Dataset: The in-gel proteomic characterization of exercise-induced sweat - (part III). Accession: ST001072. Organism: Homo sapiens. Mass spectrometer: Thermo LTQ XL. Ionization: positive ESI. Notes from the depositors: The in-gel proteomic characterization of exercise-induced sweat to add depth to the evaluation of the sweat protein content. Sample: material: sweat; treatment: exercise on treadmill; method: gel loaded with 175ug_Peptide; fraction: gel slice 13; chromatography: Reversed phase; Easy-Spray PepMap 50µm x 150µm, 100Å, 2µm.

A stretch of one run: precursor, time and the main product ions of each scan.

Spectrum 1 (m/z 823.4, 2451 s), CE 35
805.6 100
805.0 85
795.4 69
804.2 34
806.5 30
709.1 27
787.6 26
710.3 24
779.5 19
777.3 19
786.8 16
585.4 16
597.3 16
802.7 14
788.6 12
687.1 11
701.0 10
686.3 10
472.3 9
778.4 9
331.2 8
568.4 8
764.0 7
465.1 7
761.4 6
792.7 6
668.2 6
737.9 6
688.2 6
784.9 5
765.4 5
359.3 5
730.0 5
751.4 5
579.3 5
762.6 5

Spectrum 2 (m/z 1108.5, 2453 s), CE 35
1091.7 100
1090.7 89
644.4 73
882.5 41
627.3 26
763.4 26
1089.6 26
932.7 26
937.6 24
960.7 23
1045.6 21
823.5 20
437.4 16
1073.0 16
1086.9 15
995.6 15
1001.8 15
944.0 14
1046.7 14
1080.9 12
829.6 12
845.8 12
781.5 12
993.9 11
942.6 11
994.6 11
465.3 11
1072.1 11
1065.0 10
944.7 9
1080.2 9
1033.4 8
939.9 8
758.6 8
805.5 8
1063.2 7

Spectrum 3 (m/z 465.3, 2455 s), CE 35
447.1 100
437.2 49
421.2 14
380.2 13
419.2 13
445.0 11
352.3 10
446.4 10
362.3 9
448.1 8
420.3 8
429.1 7
371.0 6
251.0 5
239.2 4
319.2 4
393.2 4
405.8 4
343.1 4
211.0 4
422.1 3
346.5 3
407.1 3
379.4 3
336.1 3
438.9 3
427.1 3
196.1 2
221.0 2
430.0 2
392.1 2
376.8 2
350.1 2

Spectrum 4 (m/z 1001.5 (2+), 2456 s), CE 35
700.4 100
829.8 69
1045.6 58
932.6 56
1187.7 47
983.9 38
943.9 38
944.7 35
982.9 34
758.5 26
933.6 24
845.6 22
886.9 19
984.6 19
1188.7 17
1046.7 17
837.4 16
1070.6 15
934.9 15
1300.8 14
773.3 11
955.7 10
965.8 10
954.8 10
981.2 9
683.5 9
970.2 9
969.2 8
1202.7 8
458.1 8
935.8 8
934.3 7
1244.6 7
759.5 7
846.5 7
554.3 7

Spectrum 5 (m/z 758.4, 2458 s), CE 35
740.2 100
741.5 51
714.5 19
643.9 17
721.7 14
722.7 14
698.4 12
712.1 10
739.3 9
737.9 9
748.0 9
622.0 9
497.2 8
738.5 8
636.0 7
590.4 7
680.8 6
623.0 6
713.8 6
727.2 6
664.4 6
695.0 6
728.4 6
643.3 5
699.1 5
566.4 5
696.3 5
704.9 5
270.1 5
513.6 5
715.3 5
434.3 4
462.3 4
573.5 4
684.3 4
673.1 4

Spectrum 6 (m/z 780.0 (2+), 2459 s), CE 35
761.5 100
762.5 41
932.6 36
1045.7 27
658.2 24
743.4 24
758.5 22
514.3 22
601.4 19
933.6 18
664.6 18
666.2 18
751.4 14
627.5 11
770.9 11
1046.6 10
759.5 10
760.5 9
551.2 9
643.0 9
714.5 8
1201.6 8
686.1 8
765.3 7
845.7 7
644.0 7
735.4 7
720.9 7
665.4 7
757.8 6
744.4 6
649.4 6
763.5 6
673.9 6
684.9 5
733.7 5

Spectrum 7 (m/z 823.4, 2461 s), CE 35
805.3 100
787.4 23
804.2 17
708.9 17
795.3 17
779.3 16
710.5 15
795.9 14
686.7 10
806.5 10
776.9 8
700.9 7
568.4 6
778.0 6
585.0 6
802.9 5
786.5 5
729.1 5
762.5 5
597.4 4
465.4 4
741.3 4
692.3 3
764.8 3
668.4 3
750.9 3
359.3 3
814.0 3
760.3 3
687.8 3
676.5 3
612.2 3
808.0 3
763.7 3
331.3 3
662.3 3

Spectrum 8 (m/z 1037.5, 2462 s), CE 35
1020.6 100
1019.7 83
891.4 65
810.5 51
699.4 42
571.3 39
874.5 38
728.5 27
711.4 27
664.3 25
909.6 23
873.4 21
1018.9 21
614.4 19
716.3 15
809.4 15
1002.4 15
467.3 14
827.5 14
536.2 14
682.5 14
950.5 12
642.3 11
863.4 11
829.4 11
553.3 11
596.5 11
856.4 11
683.3 10
339.3 9
846.5 9
647.3 9
569.3 9
940.6 9
727.7 8
793.5 8

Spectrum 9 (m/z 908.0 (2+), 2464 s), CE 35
1037.6 100
760.2 24
1324.6 13
742.3 10
778.4 10
1150.8 7
1237.6 6
699.5 6
673.3 6
889.8 5
560.1 5
647.4 4
629.3 4
827.4 3
571.4 3
665.5 3
1098.5 2
491.2 2

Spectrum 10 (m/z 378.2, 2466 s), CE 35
265.0 100
360.1 14
333.1 14
237.1 7
361.0 6
359.4 4
332.5 3
336.8 2

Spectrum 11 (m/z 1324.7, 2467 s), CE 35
1037.7 100
1307.7 37
1306.7 33
1305.7 30
1020.7 19
699.4 15
1019.7 12
810.5 12
891.4 10
1150.7 10
571.4 9
1279.7 8
1037.0 8
1178.6 7
1295.3 7
728.3 6
874.2 6
664.4 5
614.4 5
1288.5 5
809.4 5
796.6 5
1211.6 5
1289.7 4
1160.6 4
711.3 4
553.4 4
1133.6 4
932.5 4
1278.6 3
883.5 3
997.9 3
1132.6 3
681.5 3
865.4 3
792.7 3

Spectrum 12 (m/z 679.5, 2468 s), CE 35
661.6 100
435.4 25
660.9 18
336.2 9
452.4 9
209.2 7
326.4 6
643.6 6
453.4 5
565.0 5
562.5 4
226.2 4
659.1 4
436.3 4
642.9 4
210.2 3
569.6 3
619.5 3
417.4 3
552.6 3
471.5 3
585.1 3
335.1 3
337.2 2
585.8 2
659.9 2
633.0 2
636.0 2

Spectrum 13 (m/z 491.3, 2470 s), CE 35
473.1 100
378.0 65
463.1 34
472.5 26
397.0 22
474.0 21
447.0 19
455.0 13
471.1 12
448.1 11
403.2 11
391.0 8
360.0 8
445.0 7
462.3 7
376.7 7
398.0 6
491.1 6
450.0 6
369.0 6
446.0 5
429.3 5
389.9 4
464.2 4
433.1 4
401.0 4
436.2 4
474.9 4
419.2 4
455.7 4
387.2 4
355.0 3
276.9 3
265.1 3
461.1 3
426.8 3

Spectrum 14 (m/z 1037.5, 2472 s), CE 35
1020.6 100
1019.6 59
891.5 41
810.6 38
728.4 31
874.5 27
699.5 26
909.5 24
571.3 24
711.5 24
873.4 22
664.4 20
1018.6 19
809.7 19
922.7 16
950.5 14
856.5 11
339.3 10
1002.3 10
682.4 9
554.5 9
1003.1 8
827.4 8
1000.9 8
642.5 8
647.2 8
716.1 8
710.5 8
694.1 7
614.5 7
914.9 7
890.8 6
1005.1 6
900.7 6
597.4 6
1015.2 6

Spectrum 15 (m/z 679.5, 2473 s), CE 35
661.6 100
660.9 58
435.3 31
209.1 13
659.1 10
336.3 10
643.0 10
565.0 9
584.9 8
452.4 8
453.5 8
635.2 8
226.2 7
643.8 7
326.2 7
632.9 6
620.0 6
210.1 5
569.6 5
662.3 5
642.0 5
617.3 5
543.0 4
436.3 4
551.5 4
557.1 4
636.1 4
562.6 3
619.2 3
543.9 3
586.1 3
417.4 3
605.2 3
602.7 3
566.0 3
640.6 3

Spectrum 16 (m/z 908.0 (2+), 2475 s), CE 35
1037.5 100
760.2 27
889.5 22
778.4 12
742.2 12
890.4 10
1237.7 7
1324.7 7
848.9 7
560.2 7
699.4 6
647.1 5
887.9 5
665.3 5
1150.7 5
871.7 4
673.2 4
827.6 4
886.8 3
793.0 3
861.7 3
875.2 3
571.4 3
629.3 3
776.0 3
743.3 3
793.9 3
774.9 3
850.1 2
771.0 2
860.8 2
732.5 2
870.9 2

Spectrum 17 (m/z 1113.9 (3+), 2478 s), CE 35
1437.7 100
1438.7 85
998.8 63
1428.9 47
1095.5 38
959.0 27
1201.2 27
1201.9 27
1045.7 24
836.8 22
1004.5 19
1096.6 18
1430.1 18
932.5 16
1092.8 16
1202.8 15
1282.9 13
1147.5 12
939.1 12
1086.9 12
1038.2 12
951.8 12
1332.6 11
1038.8 11
437.4 11
1389.6 10
845.6 10
1420.3 10
601.6 10
1068.3 10
1067.3 10
1314.9 10
951.1 10
1231.4 10
1052.9 9
1000.7 9

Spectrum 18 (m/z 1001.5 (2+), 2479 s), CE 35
700.5 100
944.1 76
829.7 73
1045.6 64
1187.7 58
932.5 51
982.7 49
984.5 42
983.6 34
1046.7 33
758.5 30
944.8 29
845.6 28
1301.0 26
933.5 23
1070.5 20
935.3 20
878.9 18
827.6 16
965.2 15
886.8 14
684.7 13
1157.8 12
1301.8 12
1188.7 11
970.9 11
980.8 11
955.3 11
837.7 10
815.1 10
846.7 10
1067.8 10
934.5 10
1203.0 9
954.4 9
773.2 9

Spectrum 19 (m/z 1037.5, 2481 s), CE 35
1020.5 100
1019.5 64
891.5 62
810.5 48
1018.8 44
699.3 33
874.5 31
571.3 27
711.3 25
728.2 24
873.5 23
614.4 20
1002.7 19
809.6 16
716.3 15
922.9 14
339.3 13
536.4 11
663.5 10
827.3 10
642.5 9
664.3 9
856.4 9
993.6 8
793.6 8
467.4 8
792.9 8
710.4 7
775.4 7
846.6 7
977.9 7
424.4 7
973.8 7
909.6 7
908.5 6
1005.2 6

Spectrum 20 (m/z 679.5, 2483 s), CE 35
661.4 100
564.9 14
660.6 12
584.9 11
435.2 10
643.0 10
336.3 9
585.9 7
659.0 7
452.4 7
635.0 7
209.1 5
633.0 5
620.1 5
619.4 4
644.0 4
652.2 4
544.0 4
453.3 3
543.1 3
621.1 3
557.0 3
562.2 3
226.2 3
670.0 3
636.1 3
650.6 3
569.7 3
566.1 2
562.9 2
649.4 2
618.3 2
656.9 2
326.5 2
640.3 2

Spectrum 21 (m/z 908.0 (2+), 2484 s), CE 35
1037.8 100
889.4 30
1037.1 27
760.4 27
890.4 19
742.3 15
778.1 13
1150.6 11
1324.8 11
848.9 10
791.9 7
629.3 6
673.3 6
870.9 6
887.2 6
560.2 6
670.2 5
851.3 5
793.0 5
872.1 5
892.5 5
888.5 5
875.0 5
1505.6 4
699.4 4
827.6 4
647.5 4
881.3 4
841.4 4
378.2 4
848.0 4
785.1 4
571.5 4
863.1 4
864.0 3
793.9 3

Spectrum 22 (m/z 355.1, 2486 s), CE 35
267.0 100
337.0 32
284.7 14
336.4 11
291.1 10
339.0 5
310.6 5
338.1 4
311.5 4
226.0 4
319.0 4
314.0 4
327.1 4
269.0 3
354.8 3
309.2 2
207.7 2
334.9 2
326.1 2
270.2 2

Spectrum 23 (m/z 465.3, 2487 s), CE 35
447.1 100
437.3 52
446.5 26
380.2 21
448.1 15
419.3 11
371.0 11
421.1 11
445.0 11
352.2 11
422.0 11
420.4 7
429.1 6
362.1 6
423.8 5
407.2 5
406.1 4
239.2 4
379.0 3
429.9 3
336.2 3
319.2 3
393.2 3
343.0 3
392.2 3
418.6 3
337.2 3
211.2 3
409.0 3
306.3 2
351.3 2
416.9 2
463.6 2
439.8 2

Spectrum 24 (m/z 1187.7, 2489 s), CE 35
1169.7 100
1170.7 57
1143.7 38
1157.8 37
1127.6 36
1168.9 24
1031.1 23
758.5 22
1125.8 18
1031.9 18
1151.7 18
1166.0 17
1153.8 16
1143.1 15
1139.6 14
1140.9 14
1013.6 14
1152.7 14
830.7 14
812.6 13
1097.3 13
740.6 12
1126.8 11
671.8 11
1144.5 11
1119.5 10
909.9 10
926.5 10
943.0 10
845.6 10
1114.9 9
1135.0 9
1173.9 9
1075.8 9
932.5 8
598.6 8

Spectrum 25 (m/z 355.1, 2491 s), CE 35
267.0 100
337.0 35
284.8 17
291.1 12
336.4 12
354.8 5
338.1 5
339.2 5
311.1 4
327.1 4
313.9 3
312.0 2
226.1 2
335.1 2

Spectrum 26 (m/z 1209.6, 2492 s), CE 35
1192.6 100
1191.6 87
1165.7 49
1166.7 24
1174.7 21
1193.6 19
1182.7 12
1181.3 10
1148.6 9
1164.7 7
1173.8 7
1108.6 7
1096.6 5
954.5 5
1175.6 5
1079.4 5
701.5 4
1147.6 4
1156.5 4
727.6 3
1181.9 3
1091.7 3
1177.1 3
1078.5 3
610.6 3
1149.7 3
1172.5 3
1163.8 3
841.2 2
882.4 2
1038.2 2
823.6 2
939.7 2
746.4 2
728.4 2
1183.6 2

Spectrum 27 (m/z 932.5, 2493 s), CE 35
914.4 100
902.5 50
915.4 45
888.6 19
758.5 18
910.0 17
897.5 17
896.5 16
913.5 14
887.6 13
900.4 13
895.6 13
741.4 11
872.4 11
817.5 10
910.7 9
911.8 9
912.6 9
885.7 9
809.5 9
879.1 9
868.8 8
838.1 8
810.3 8
818.2 7
916.6 7
884.4 7
892.5 7
521.3 7
724.7 6
898.8 6
877.3 6
497.3 6
873.5 6
573.5 6
867.4 5

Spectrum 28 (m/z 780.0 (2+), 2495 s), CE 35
761.1 100
761.9 89
932.5 50
758.6 47
1045.6 46
762.6 39
658.2 39
666.1 35
514.4 33
743.6 31
665.1 27
601.5 27
751.4 24
734.4 24
627.3 23
759.7 22
845.6 20
744.4 19
770.9 19
551.3 17
933.5 17
720.7 17
763.5 16
644.0 15
735.3 13
714.8 13
1046.6 13
714.1 12
664.3 12
742.8 11
657.4 11
685.1 11
599.5 11
1201.6 10
437.2 10
647.4 10

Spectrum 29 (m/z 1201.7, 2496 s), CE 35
1183.7 100
1184.8 44
1141.6 31
1027.6 28
1157.8 24
1045.9 18
1171.6 17
1165.7 17
1087.7 13
951.5 13
837.0 13
1186.1 13
1144.4 13
826.7 12
758.5 12
1166.8 11
932.7 11
940.4 10
914.5 10
1080.1 10
1182.6 10
1123.7 10
1045.1 9
1019.4 9
695.4 7
1168.1 7
1153.8 7
713.3 7
669.5 7
531.2 7
1116.9 6
1170.4 6
1139.6 5
1105.8 5
1149.0 5
1188.1 5

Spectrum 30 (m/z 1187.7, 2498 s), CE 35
1169.9 100
1170.8 80
1169.2 56
1031.5 36
1143.6 35
1157.8 32
1127.7 25
1151.8 21
1153.5 21
812.5 20
1030.3 16
758.5 15
1013.4 15
1072.7 14
1166.5 12
1152.7 11
1159.5 10
926.7 10
1051.0 9
1162.1 9
932.4 8
1163.0 8
776.6 8
698.6 8
784.7 8
590.8 7
1079.2 7
830.8 7
1150.9 7
827.5 7
772.8 7
1144.6 6
670.7 6
909.7 6
1113.7 6
1069.8 6

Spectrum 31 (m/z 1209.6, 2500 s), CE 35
1192.6 100
1191.6 78
1166.6 40
1165.6 38
1193.6 26
1174.8 14
1148.8 11
1181.6 10
1164.5 9
1182.7 8
1109.6 7
1175.7 7
1147.7 7
1149.8 5
710.9 5
1174.1 5
1108.3 4
1097.7 4
745.5 3
1124.8 3
1062.5 3
1178.1 3
1095.7 3
1096.8 3
1130.9 3
701.3 3
1078.5 2
806.9 2
938.0 2
1079.6 2
1195.2 2
746.4 2
882.6 2
728.5 2
465.2 2
994.5 2

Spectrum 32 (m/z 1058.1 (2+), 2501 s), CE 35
944.3 100
1187.7 67
1045.6 66
932.6 64
829.6 63
758.4 41
830.3 39
1040.6 36
1046.7 34
1183.7 30
845.5 30
1039.6 29
933.6 25
1188.9 24
1302.0 20
1300.9 16
945.2 15
1027.7 14
934.7 14
1270.4 13
798.0 13
773.2 13
1415.0 12
1414.0 10
571.8 10
943.2 10
707.9 10
1013.4 9
815.3 9
1029.0 9
935.8 9
1021.8 9
893.4 8
1035.7 8
667.4 8
1018.7 7

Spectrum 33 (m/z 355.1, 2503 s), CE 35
267.0 100
337.1 28
291.0 14
285.0 11
336.4 10
327.2 4
338.1 4
311.0 4
354.8 4
339.1 4
335.0 3
314.0 3
319.1 2
309.2 2

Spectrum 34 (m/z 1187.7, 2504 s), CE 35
1169.5 100
1143.7 55
1127.7 53
1170.7 50
1157.7 50
1031.7 33
1170.1 21
1109.7 18
1030.8 15
812.5 15
1151.7 15
1013.0 13
1152.8 13
932.6 12
1069.5 11
1160.0 11
1139.7 10
1153.9 9
1137.6 8
1126.7 8
926.7 8
1108.7 8
1123.5 8
1140.8 8
1028.7 7
1172.6 7
1110.6 7
960.3 7
1122.8 7
699.3 6
1074.5 6
671.3 6
1072.4 6
909.4 6
925.8 6
758.6 6

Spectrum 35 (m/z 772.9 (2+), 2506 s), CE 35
932.5 100
754.6 96
1045.7 72
755.4 63
754.0 52
651.1 51
594.3 41
758.4 30
764.1 27
659.0 27
1046.7 26
845.6 25
933.4 25
753.1 24
658.1 23
736.5 21
726.7 21
751.8 19
613.4 17
1187.8 16
679.1 16
595.1 15
713.9 15
750.9 13
636.2 13
728.8 13
637.0 11
740.7 11
585.7 11
914.6 10
635.1 10
1169.7 10
745.0 10
625.2 10
711.8 9
633.6 9

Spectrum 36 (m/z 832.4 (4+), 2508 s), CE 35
814.2 100
818.4 45
1001.9 38
813.4 32
796.0 26
758.3 24
717.9 24
815.4 22
780.4 19
785.7 19
799.1 19
737.9 18
812.3 17
759.7 17
772.9 16
711.0 15
1000.1 15
1109.4 14
773.9 14
1058.8 13
695.9 13
727.5 13
810.3 13
760.4 13
714.8 13
596.7 13
873.6 12
943.9 12
1058.0 11
882.0 11
932.3 11
796.7 11
798.0 11
787.8 11
1000.8 11
769.0 11

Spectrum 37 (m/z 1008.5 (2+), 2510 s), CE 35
951.3 100
836.6 74
932.6 73
1045.6 67
1201.8 65
837.2 55
971.6 44
1084.6 34
991.7 33
758.4 32
845.5 28
952.2 27
1046.6 26
972.6 24
1202.8 23
942.5 23
933.6 22
1314.8 20
780.1 17
990.5 15
1085.7 15
991.1 14
943.4 14
601.4 14
894.3 14
1315.8 13
827.9 11
1171.7 11
846.6 11
1240.7 10
977.9 10
702.3 10
658.0 9
1428.0 9
1172.6 9
1153.7 8

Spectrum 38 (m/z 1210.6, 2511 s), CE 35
1192.6 100
1191.6 60
1166.7 34
1165.7 29
1193.6 23
1174.6 13
1148.6 10
1181.7 9
1173.8 8
1175.7 7
938.4 6
1164.8 6
1182.9 6
937.3 5
745.6 4
823.5 4
1109.7 4
1108.5 4
1176.6 4
1178.8 3
746.6 3
1149.6 3
1097.5 3
1147.5 3
1080.8 3
841.7 3
1182.3 3
702.2 2
1096.6 2
729.4 2
728.3 2
1163.7 2
1186.1 2
1181.0 2

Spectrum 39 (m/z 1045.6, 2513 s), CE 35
1027.5 100
1028.7 36
1001.5 28
1015.9 21
1015.2 16
758.6 12
1009.7 11
845.5 11
1010.5 9
997.6 8
932.6 7
992.7 6
828.5 5
521.4 5
979.5 5
741.5 5
1030.2 5
929.4 5
1024.8 4
567.5 4
920.5 4
940.1 4
503.4 4
930.7 4
434.4 4
652.4 4
835.6 4
512.7 4
985.7 4
566.3 4
661.9 3
1011.7 3
943.1 3
391.3 3
497.3 3
794.4 3

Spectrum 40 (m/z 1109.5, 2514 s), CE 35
1091.5 100
1092.5 48
644.3 44
1090.5 43
645.4 30
1073.8 27
938.7 26
932.6 24
994.6 23
882.5 22
823.5 22
465.2 21
944.3 20
1081.7 19
829.7 17
883.6 17
627.4 16
1064.8 14
1074.7 13
995.6 13
763.4 13
1046.0 12
1078.0 11
1080.5 11
937.7 11
1063.7 10
758.5 9
1027.7 8
865.3 7
830.4 7
805.6 7
1072.7 7
920.4 7
628.3 7
611.3 7
1046.8 7
